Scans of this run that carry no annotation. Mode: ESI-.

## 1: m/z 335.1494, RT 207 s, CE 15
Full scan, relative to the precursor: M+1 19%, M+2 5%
95.050,3 | 96.961,9
106.979,3 | 139.076,5
145.058,6 | 147.096,2
161.023,4 | 163.076,3
166.867,6 | 174.053,11
200.073,3 | 200.878,3
200.883,6 | 200.942,7
202.087,13 | 207.858,10
210.075,3 | 220.087,9
221.077,12 | 225.864,3
225.946,3 | 226.867,8
243.873,9 | 243.883,6
244.877,8 | 251.086,2
251.863,3 | 254.889,3
270.072,3 | 271.079,3
288.078,10 | 289.065,3
291.130,4 | 295.079,2
319.109,4 | 335.149,100

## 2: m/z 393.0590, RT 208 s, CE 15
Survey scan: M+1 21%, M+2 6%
109.065,5 | 123.045,7
135.004,2 | 146.036,6
149.909,2 | 151.075,7
161.062,6 | 164.079,2
175.074,3 | 177.055,2
185.994,2 | 189.000,3
198.104,3 | 203.079,2
205.050,17 | 206.053,5
217.087,2 | 225.125,2
227.105,9 | 245.120,3
250.889,3 | 276.045,2
295.094,7 | 311.060,2
312.044,4 | 313.105,100
313.753,2 | 314.107,30
315.111,3 | 320.033,3
329.067,6 | 349.077,3
349.088,12 | 349.924,3
350.089,8 | 393.058,33

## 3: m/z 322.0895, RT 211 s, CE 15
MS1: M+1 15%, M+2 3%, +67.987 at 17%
85.031,3 | 87.008,4
89.026,4 | 95.014,2
97.017,4 | 103.039,4
103.042,4 | 106.041,6
106.980,3 | 111.051,2
113.025,13 | 122.064,3
129.056,3 | 131.038,100
132.042,4 | 145.053,4
146.060,72 | 147.061,6
150.067,8 | 151.086,3
163.075,3 | 176.081,3
179.082,5 | 187.046,3
188.073,3 | 196.085,3
199.010,3 | 213.094,44
233.154,3 | 242.035,3
243.097,9 | 267.097,3
276.258,2 | 277.106,3
297.763,4 | 314.775,8

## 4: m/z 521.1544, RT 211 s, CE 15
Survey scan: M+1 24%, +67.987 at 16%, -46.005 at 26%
85.031,2 | 97.031,3
113.024,5 | 150.068,7
163.076,16 | 164.078,1
164.083,3 | 165.093,2
175.025,3 | 215.142,1
217.122,2 | 218.130,2
230.125,2 | 230.132,2
232.143,9 | 233.153,52
234.156,12 | 276.134,89
277.139,35 | 278.141,6
298.113,6 | 299.123,19
300.127,7 | 344.748,1
387.132,2 | 391.172,3
453.169,77 | 454.172,18
455.170,4 | 455.178,2
456.184,2 | 458.145,6
475.150,100 | 476.155,22
477.154,7 | 521.157,2

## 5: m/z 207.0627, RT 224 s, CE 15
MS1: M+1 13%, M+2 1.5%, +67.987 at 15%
128.990,59 | 128.994,100
207.062,99

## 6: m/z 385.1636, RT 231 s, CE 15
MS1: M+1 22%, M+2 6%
85.029,1 | 95.013,1
96.960,35 | 97.086,1
98.955,2 | 113.024,1
116.930,1 | 117.930,1
121.087,1 | 122.037,1
187.006,2 | 202.050,1
209.039,1 | 209.082,1
210.931,1 | 222.236,1
226.867,1 | 226.877,1
231.010,1 | 246.268,1
248.093,1 | 259.179,14
260.179,1 | 265.127,1
279.156,1 | 303.839,1
304.714,1 | 322.105,1
343.788,1 | 383.141,1
385.163,100

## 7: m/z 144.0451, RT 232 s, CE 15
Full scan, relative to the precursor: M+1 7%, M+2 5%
100.933,74 | 144.046,100

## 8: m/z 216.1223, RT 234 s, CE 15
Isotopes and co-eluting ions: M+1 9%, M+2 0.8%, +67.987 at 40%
144.905,100

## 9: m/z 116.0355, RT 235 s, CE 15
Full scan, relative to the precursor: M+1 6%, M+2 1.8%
99.926,100

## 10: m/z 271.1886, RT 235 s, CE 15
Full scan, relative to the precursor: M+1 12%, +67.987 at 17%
65.968,25 | 99.083,29
103.052,18 | 103.057,34
153.092,82 | 155.102,26
159.044,23 | 160.074,23
161.059,98 | 171.100,25
198.129,28 | 199.071,49
209.156,40 | 211.077,54
213.044,28 | 215.063,23
224.942,23 | 225.825,23
230.079,100 | 253.146,66

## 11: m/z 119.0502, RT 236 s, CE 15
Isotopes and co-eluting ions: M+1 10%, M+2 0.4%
86.376,85 | 99.948,56
119.053,100

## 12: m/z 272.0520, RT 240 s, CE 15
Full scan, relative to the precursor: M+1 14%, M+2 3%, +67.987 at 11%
77.039,12 | 82.028,2
96.961,7 | 100.949,3
103.055,15 | 104.055,3
118.070,3 | 128.052,5
130.067,12 | 131.033,4
131.071,9 | 152.008,3
160.077,100 | 161.080,13
166.863,3 | 187.038,4
189.968,5 | 204.063,15
204.070,13 | 208.869,3
210.878,2 | 216.956,3

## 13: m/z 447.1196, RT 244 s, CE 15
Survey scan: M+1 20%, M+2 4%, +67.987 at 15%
62.041,6 | 71.013,7
99.926,5 | 129.095,7
134.989,7 | 174.956,18
177.017,12 | 179.056,7
185.157,9 | 203.144,8
242.857,7 | 245.130,18
245.137,7 | 248.933,5
253.031,6 | 254.104,18
271.060,20 | 273.064,8
277.094,9 | 285.854,6
292.120,8 | 293.107,9
293.860,7 | 315.189,12
319.116,6 | 321.081,14
357.152,6 | 362.221,5
380.208,10 | 383.128,5
384.096,8 | 385.119,6
387.105,6 | 389.198,7
401.174,100 | 403.091,8

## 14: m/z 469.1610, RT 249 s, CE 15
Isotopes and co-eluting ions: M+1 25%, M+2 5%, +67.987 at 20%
73.030,47 | 89.024,66
99.007,39 | 107.013,66
107.051,97 | 116.927,55
119.036,38 | 119.049,50
151.002,44 | 167.050,60
169.097,36 | 174.952,36
183.103,46 | 192.116,41
198.110,82 | 203.039,54
222.873,39 | 253.108,74
263.091,68 | 265.042,41
271.059,35 | 287.847,43
289.901,39 | 293.037,99
299.936,44 | 300.807,68
305.099,57 | 309.724,35
323.148,35 | 327.075,50
332.152,61 | 334.030,36
355.143,36 | 367.806,41
401.175,100 | 429.059,57

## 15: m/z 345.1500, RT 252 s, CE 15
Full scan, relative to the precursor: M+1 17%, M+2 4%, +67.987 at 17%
99.009,23 | 107.047,21
112.014,38 | 136.068,20
159.030,24 | 162.958,100
174.015,65 | 175.076,24
178.099,23 | 183.044,25
196.899,19 | 200.069,32
204.112,34 | 209.078,96
216.115,39 | 219.854,18
220.134,24 | 226.140,19
239.101,18 | 241.999,29
249.860,19 | 265.085,24
270.074,33 | 296.159,23
331.184,30 | 345.146,55
345.153,38

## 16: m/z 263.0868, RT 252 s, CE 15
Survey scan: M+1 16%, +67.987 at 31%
106.045,16 | 119.085,21
124.049,16 | 135.022,11
145.058,8 | 163.071,20
163.076,100 | 173.095,27
187.074,8 | 189.053,25
199.094,9 | 203.105,16
219.101,8 | 221.117,11
236.077,24 | 247.099,41

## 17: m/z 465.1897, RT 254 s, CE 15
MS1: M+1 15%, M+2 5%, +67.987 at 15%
59.014,5 | 72.018,5
85.031,3 | 107.085,3
113.024,6 | 114.026,4
150.895,3 | 153.051,3
157.014,5 | 157.101,4
163.073,3 | 171.981,4
173.046,4 | 173.819,4
183.107,3 | 205.079,3
206.116,3 | 208.946,3
209.077,4 | 213.122,3
215.108,7 | 218.099,3
229.118,3 | 238.110,4
247.130,3 | 271.071,5
293.136,4 | 341.052,4
341.106,4 | 355.739,5
380.164,3 | 383.234,3
398.385,3 | 421.063,3
447.179,6 | 465.188,100

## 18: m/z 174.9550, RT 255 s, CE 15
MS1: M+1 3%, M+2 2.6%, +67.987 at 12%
86.976,61 | 105.035,64
118.967,93 | 119.053,100

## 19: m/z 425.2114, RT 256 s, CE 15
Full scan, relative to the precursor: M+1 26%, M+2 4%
83.050,7 | 113.025,22
115.902,8 | 129.016,7
141.090,16 | 149.061,9
149.071,11 | 150.061,10
163.109,9 | 193.160,13
205.122,16 | 209.078,46
215.162,7 | 217.036,7
241.015,10 | 242.019,7
243.019,10 | 243.030,10
256.035,8 | 258.021,10
259.017,7 | 260.168,8
269.049,14 | 289.003,14
289.090,10 | 310.001,11
331.184,14 | 332.189,11
349.197,100 | 350.202,37
353.089,7 | 355.080,19
357.937,8 | 377.069,11
390.921,8 | 425.208,10

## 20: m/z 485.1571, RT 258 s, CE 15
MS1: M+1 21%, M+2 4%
85.029,30 | 95.012,9
113.023,35 | 152.009,19
163.039,12 | 165.054,9
166.026,19 | 167.034,45
175.025,20 | 180.042,37
181.048,10 | 182.054,12
182.060,12 | 201.090,9
203.067,8 | 215.105,10
217.085,14 | 218.092,93
219.064,8 | 219.095,18
220.073,8 | 233.115,48
234.087,29 | 235.096,100
236.099,15 | 250.118,70
251.122,8 | 265.142,38
277.105,21 | 293.101,9
294.106,10 | 308.125,14
309.130,34 | 309.136,15
310.129,11 | 485.157,85

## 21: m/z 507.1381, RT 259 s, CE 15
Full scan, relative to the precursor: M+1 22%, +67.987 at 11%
96.961,3 | 135.004,3
147.042,4 | 175.023,4
189.091,4 | 195.109,4
201.056,4 | 220.070,3
234.086,7 | 235.089,7
237.120,12 | 249.110,5
255.100,3 | 257.076,17
271.794,4 | 273.072,8
285.070,9 | 293.103,3
299.085,3 | 300.057,15
301.065,76 | 302.069,24
305.110,4 | 315.081,15
316.088,100 | 317.086,3
317.095,9 | 318.099,4
331.112,51 | 332.113,14
332.118,9 | 333.118,3
371.043,3 | 416.049,4
445.300,5 | 507.137,83

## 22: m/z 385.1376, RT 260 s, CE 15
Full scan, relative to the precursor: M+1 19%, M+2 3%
80.965,7 | 85.029,11
96.959,8 | 101.024,5
108.045,5 | 112.985,7
113.022,5 | 128.079,4
149.061,4 | 162.070,5
165.017,4 | 174.952,5
186.127,5 | 187.134,5
195.113,7 | 207.856,9
210.074,4 | 216.176,6
222.043,22 | 223.133,11
225.870,5 | 233.009,4
233.858,4 | 235.060,5
242.151,7 | 259.179,100
260.182,13 | 299.994,5
303.170,8 | 321.156,4
326.070,8 | 355.153,83
355.831,5 | 356.158,21
369.113,5 | 385.136,9

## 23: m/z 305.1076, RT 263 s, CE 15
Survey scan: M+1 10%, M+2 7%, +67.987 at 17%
78.958,18 | 83.010,40
86.977,13 | 97.032,23
122.060,17 | 124.929,24
130.066,72 | 136.080,16
154.895,25 | 163.068,16
171.953,16 | 193.046,42
195.112,100 | 204.103,27
207.857,52 | 223.771,25
226.870,27 | 235.087,14
235.977,20 | 236.047,59
237.863,17 | 257.112,20
259.984,32 | 264.979,15
285.981,29

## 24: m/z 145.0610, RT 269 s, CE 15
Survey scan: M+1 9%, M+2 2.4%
51.209,100

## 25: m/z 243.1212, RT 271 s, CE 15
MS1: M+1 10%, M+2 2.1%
84.054,50 | 102.972,44
127.076,43 | 134.910,63
142.064,39 | 142.069,100
151.893,56 | 151.914,56
160.041,36 | 179.890,56
181.123,90 | 197.094,45

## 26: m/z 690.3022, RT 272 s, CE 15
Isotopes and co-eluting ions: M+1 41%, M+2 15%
85.030,1 | 113.025,4
269.145,1 | 345.151,100
346.153,20 | 347.161,2
514.275,69 | 515.277,17
516.262,2 | 516.279,6
517.281,2 | 690.302,55

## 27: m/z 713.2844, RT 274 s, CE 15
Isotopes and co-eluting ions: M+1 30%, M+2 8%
85.030,1 | 113.024,3
345.151,100 | 346.154,18
347.156,2 | 713.284,82

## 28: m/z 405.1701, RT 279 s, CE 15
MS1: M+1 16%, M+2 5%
85.029,8 | 107.049,4
113.024,17 | 124.007,15
131.033,7 | 136.921,6
139.114,9 | 149.096,8
149.133,5 | 157.933,9
181.989,4 | 200.067,13
206.025,9 | 208.859,6
213.148,5 | 222.988,5
225.871,5 | 227.021,4
249.110,8 | 268.756,9
271.170,16 | 279.148,6
285.075,5 | 289.886,5
322.106,5 | 325.148,100
326.155,39 | 326.317,6
336.040,6 | 341.136,7
347.164,6 | 347.356,19
361.177,17 | 377.139,7
387.152,6 | 405.169,41

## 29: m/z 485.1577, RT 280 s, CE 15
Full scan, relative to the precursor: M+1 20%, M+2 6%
113.023,43 | 113.026,41
114.934,39 | 139.040,31
175.021,43 | 180.042,48
182.056,82 | 184.005,35
218.090,32 | 218.135,56
218.862,48 | 223.907,36
228.006,65 | 235.096,100
237.105,53 | 250.111,42
265.142,36 | 269.154,34
284.011,68 | 309.126,31
331.040,64 | 345.058,39
346.060,68 | 348.074,40
352.006,71 | 372.069,42
381.115,36 | 381.226,43
401.985,31 | 405.908,35
417.137,53 | 417.185,45
425.176,77 | 441.052,58
443.114,35 | 485.163,40

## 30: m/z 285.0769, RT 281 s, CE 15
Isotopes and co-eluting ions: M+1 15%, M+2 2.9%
55.019,2 | 76.022,2
119.050,33 | 120.054,7
129.058,2 | 131.896,8
140.106,1 | 147.067,3
148.902,1 | 149.909,22
150.906,6 | 150.917,5
151.089,3 | 151.924,10
159.119,2 | 160.047,4
161.098,6 | 170.002,3
176.076,3 | 180.998,4
183.011,100 | 183.817,2
184.013,4 | 184.019,6
185.008,4 | 185.017,7
185.026,5 | 186.107,7
200.258,2 | 212.049,2
215.056,4 | 219.866,2
221.076,4 | 225.058,2
267.069,4 | 285.078,55

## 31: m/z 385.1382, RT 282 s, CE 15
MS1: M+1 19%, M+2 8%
68.035,1 | 70.031,1
80.964,2 | 80.967,2
85.031,2 | 86.058,5
86.062,5 | 87.064,1
96.960,3 | 109.116,2
113.025,2 | 124.076,1
143.050,2 | 157.088,1
172.043,2 | 172.111,3
187.005,1 | 201.023,3
207.856,2 | 211.133,4
214.162,4 | 216.174,4
217.182,2 | 225.865,3
225.873,1 | 241.166,2
242.151,1 | 259.179,100
260.174,4 | 260.183,19
261.183,2 | 316.208,1
356.067,1 | 372.201,1
372.874,2 | 385.138,14

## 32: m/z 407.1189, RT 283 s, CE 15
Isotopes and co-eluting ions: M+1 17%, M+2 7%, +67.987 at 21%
112.988,6 | 114.899,7
124.077,19 | 134.096,7
153.983,4 | 172.113,3
174.955,4 | 178.086,3
187.060,7 | 191.105,5
200.067,5 | 202.027,4
206.897,7 | 227.846,3
229.866,4 | 238.104,5
238.191,3 | 255.076,3
266.131,7 | 271.120,5
279.147,3 | 286.983,6
288.228,3 | 296.113,10
310.126,6 | 324.097,3
325.141,16 | 325.151,100
325.394,3 | 326.149,22
339.112,5 | 341.132,7
353.230,6 | 359.134,7
363.181,4 | 407.122,36

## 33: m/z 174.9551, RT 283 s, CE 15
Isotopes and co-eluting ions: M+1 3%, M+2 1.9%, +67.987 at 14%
75.080,47 | 122.051,87
159.031,100

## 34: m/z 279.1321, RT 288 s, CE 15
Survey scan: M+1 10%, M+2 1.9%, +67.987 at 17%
159.043,74 | 207.859,41
213.149,100 | 244.833,62

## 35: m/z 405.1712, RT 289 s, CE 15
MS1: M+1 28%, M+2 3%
60.978,19 | 75.008,36
130.965,33 | 131.071,49
132.028,26 | 136.051,22
164.995,34 | 193.033,53
200.064,23 | 225.869,40
226.866,25 | 228.879,25
229.084,40 | 232.990,38
233.166,55 | 252.121,37
269.152,21 | 271.045,32
273.045,34 | 295.106,100
301.279,22 | 303.169,23
315.170,34 | 325.148,69
329.062,21 | 332.050,19
341.120,29 | 345.145,37
345.157,36 | 346.155,23
347.150,30 | 350.765,22
362.185,25 | 402.933,42
405.174,83

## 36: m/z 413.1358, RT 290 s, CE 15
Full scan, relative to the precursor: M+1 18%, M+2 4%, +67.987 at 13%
71.014,2 | 75.010,2
85.030,8 | 99.008,1
113.025,5 | 285.131,2
345.151,100 | 346.155,23
347.157,5 | 367.128,5
413.137,3

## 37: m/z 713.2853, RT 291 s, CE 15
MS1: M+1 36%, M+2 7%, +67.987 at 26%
71.014,1 | 75.008,3
85.030,4 | 113.024,5
157.017,1 | 285.127,1
345.151,100 | 346.154,22
347.147,2 | 347.157,3
713.285,93

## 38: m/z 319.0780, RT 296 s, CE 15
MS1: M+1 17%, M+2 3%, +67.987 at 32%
94.090,5 | 115.055,2
129.018,4 | 136.893,3
143.050,100 | 144.056,28
146.960,6 | 164.914,2
172.109,3 | 179.883,2
185.115,4 | 186.110,2
186.128,6 | 186.925,4
186.931,5 | 193.085,2
196.105,2 | 202.993,4
211.862,3 | 227.870,4
228.894,4 | 229.870,2
253.140,3 | 259.176,7
263.079,2 | 263.133,2

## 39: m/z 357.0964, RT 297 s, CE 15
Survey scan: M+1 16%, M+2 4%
79.958,16 | 136.952,34
153.091,32 | 155.950,40
163.074,78 | 166.092,29
177.088,15 | 177.128,15
181.085,19 | 183.011,24
188.939,29 | 203.036,27
206.847,16 | 207.136,21
208.063,20 | 210.862,17
216.118,39 | 222.079,50
226.867,19 | 231.138,26
232.150,31 | 233.152,100
245.863,17 | 246.282,16
250.094,21 | 256.056,16
257.036,21 | 261.106,19
269.159,23 | 269.963,27
279.156,19 | 293.130,48
311.008,22 | 311.946,18
329.040,21 | 357.096,72

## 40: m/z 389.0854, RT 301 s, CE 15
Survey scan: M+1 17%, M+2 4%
72.995,85 | 83.017,42
83.050,32 | 96.959,76
108.049,29 | 137.026,39
144.869,47 | 149.906,56
150.029,44 | 165.014,36
187.007,100 | 190.094,39
201.168,76 | 217.088,94
220.974,30 | 224.868,67
247.058,77 | 249.130,35
257.202,29 | 259.059,76
260.885,38 | 266.111,33
274.832,29 | 294.108,35
302.786,29 | 313.105,33
320.150,62 | 321.126,50
325.152,89 | 326.787,38
342.770,47 | 343.063,29
345.177,35 | 353.234,36
373.992,44 | 389.084,100

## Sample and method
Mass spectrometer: Waters SYNAPT G2-S
